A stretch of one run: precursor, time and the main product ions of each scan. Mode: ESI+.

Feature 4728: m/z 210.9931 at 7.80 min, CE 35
major [over 25%]: 48.0295, 50.0397, 59.0602, 125.8861

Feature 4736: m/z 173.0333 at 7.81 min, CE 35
major [over 25%]: 48.9615, 60.5875, 63.1284, 64.4670, 68.5758, 72.3511, 81.5423, 100.9538, 147.4521, 149.5945, 149.6062, 149.6166, 149.6285, 149.6397

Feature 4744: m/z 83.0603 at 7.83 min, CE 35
major [over 25%]: 42.0337

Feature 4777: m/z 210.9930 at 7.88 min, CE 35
major [over 25%]: 45.9147, 59.0603, 62.8857, 193.0499

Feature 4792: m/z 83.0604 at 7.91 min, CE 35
major [over 25%]: 42.0337

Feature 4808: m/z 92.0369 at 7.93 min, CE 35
major [over 25%]: 44.0713, 46.9173, 50.0347, 52.0181

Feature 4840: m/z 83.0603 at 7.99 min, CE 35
major [over 25%]: 42.0337

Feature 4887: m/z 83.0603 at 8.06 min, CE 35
major [over 25%]: 42.0337

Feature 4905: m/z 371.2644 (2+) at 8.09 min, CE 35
major [over 25%]: 73.0466, 91.0572, 268.2633, 285.0098, 355.0697
moderate [5 to 25%]: 89.0595, 111.0436, 268.9781, 269.2665, 356.0695, 427.3438
minor [up to 5%]: 109.6609, 225.1761, 336.1088

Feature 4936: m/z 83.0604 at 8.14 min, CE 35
major [over 25%]: 42.0337

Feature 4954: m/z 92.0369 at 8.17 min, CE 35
major [over 25%]: 50.7244, 55.2625, 55.3380, 57.7814, 63.4167, 78.7165, 89.3447

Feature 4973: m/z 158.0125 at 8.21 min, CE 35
major [over 25%]: 49.9898, 50.0264, 51.9994, 57.9646, 70.0649, 71.0490, 71.0603, 79.0380, 95.0851, 145.0166

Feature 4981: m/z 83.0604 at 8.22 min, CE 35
major [over 25%]: 42.0337

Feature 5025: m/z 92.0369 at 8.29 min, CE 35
major [over 25%]: 42.8402, 50.7250, 51.2259, 52.0181, 52.3046, 57.5548, 57.9935, 60.6258, 61.2465, 76.6382, 78.4114, 78.7030, 79.1298

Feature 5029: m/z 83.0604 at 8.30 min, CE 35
major [over 25%]: 42.0337

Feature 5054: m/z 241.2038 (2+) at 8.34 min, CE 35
major [over 25%]: 58.0649, 98.9751, 241.2035
moderate [5 to 25%]: 59.0602, 81.0696, 84.0805, 116.9856, 123.1165, 134.9961, 140.0017, 140.1430, 157.9743, 177.0069, 342.2634

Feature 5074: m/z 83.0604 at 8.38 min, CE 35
major [over 25%]: 42.0337

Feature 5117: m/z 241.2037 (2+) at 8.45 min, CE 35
major [over 25%]: 58.0650, 98.9751, 116.9856, 123.1166, 241.2036
moderate [5 to 25%]: 59.0602, 81.0697, 84.0804, 116.9717, 134.9963, 140.0016, 159.9698, 177.0068, 342.2636

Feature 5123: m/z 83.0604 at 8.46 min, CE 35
major [over 25%]: 42.0337

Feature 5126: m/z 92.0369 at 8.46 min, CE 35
major [over 25%]: 44.3554, 46.2971, 46.6911, 48.1521, 49.8658, 51.2718, 89.0075

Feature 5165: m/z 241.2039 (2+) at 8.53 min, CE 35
major [over 25%]: 58.0650, 81.0697, 98.9751, 116.9856, 123.1166, 241.2036, 342.2636
moderate [5 to 25%]: 116.9716, 134.9962, 140.0016, 157.9741, 158.0123, 159.9697, 177.0071

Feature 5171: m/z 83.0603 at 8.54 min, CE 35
major [over 25%]: 42.0337

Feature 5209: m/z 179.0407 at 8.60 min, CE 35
major [over 25%]: 45.0335, 66.9705, 73.0283, 120.0809

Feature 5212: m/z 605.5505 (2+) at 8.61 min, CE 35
major [over 25%]: 605.5491
moderate [5 to 25%]: 95.0852
minor [up to 5%]: 97.1008, 109.1008, 121.1009, 123.1164, 177.0430, 178.2878, 179.0403, 265.2523, 285.0465, 336.0533, 338.0493, 340.0467

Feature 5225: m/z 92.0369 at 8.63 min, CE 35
major [over 25%]: 53.0316, 62.8993, 81.1138, 90.0547

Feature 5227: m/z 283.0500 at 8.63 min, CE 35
major [over 25%]: 53.7670, 58.8571, 70.8299, 87.5552, 103.2136, 138.1322, 149.5847, 149.5971, 149.6071, 149.6184, 149.6283, 186.1318, 209.1641

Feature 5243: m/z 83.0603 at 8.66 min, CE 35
major [over 25%]: 42.0337

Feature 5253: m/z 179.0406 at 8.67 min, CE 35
major [over 25%]: 50.0278, 55.0866, 73.0283, 120.0806, 139.8829

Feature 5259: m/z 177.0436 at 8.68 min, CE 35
major [over 25%]: 41.2245, 46.4517, 48.2147, 50.7255, 59.7881, 61.8256, 64.4275, 71.3030, 84.7616, 97.6370, 101.7006, 134.0959, 152.1187, 159.7102

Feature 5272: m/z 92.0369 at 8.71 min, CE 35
major [over 25%]: 40.1524, 44.3837, 46.5728, 50.7253, 51.4055

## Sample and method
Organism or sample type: Homo sapiens
Acquired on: Thermo Orbitrap Fusion Lumos Tribrid
Method: HILIC positive mode
Health: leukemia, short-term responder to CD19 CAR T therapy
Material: CAR-T cells
Treatment: rapamycin (mTOR inhibitor)
Title: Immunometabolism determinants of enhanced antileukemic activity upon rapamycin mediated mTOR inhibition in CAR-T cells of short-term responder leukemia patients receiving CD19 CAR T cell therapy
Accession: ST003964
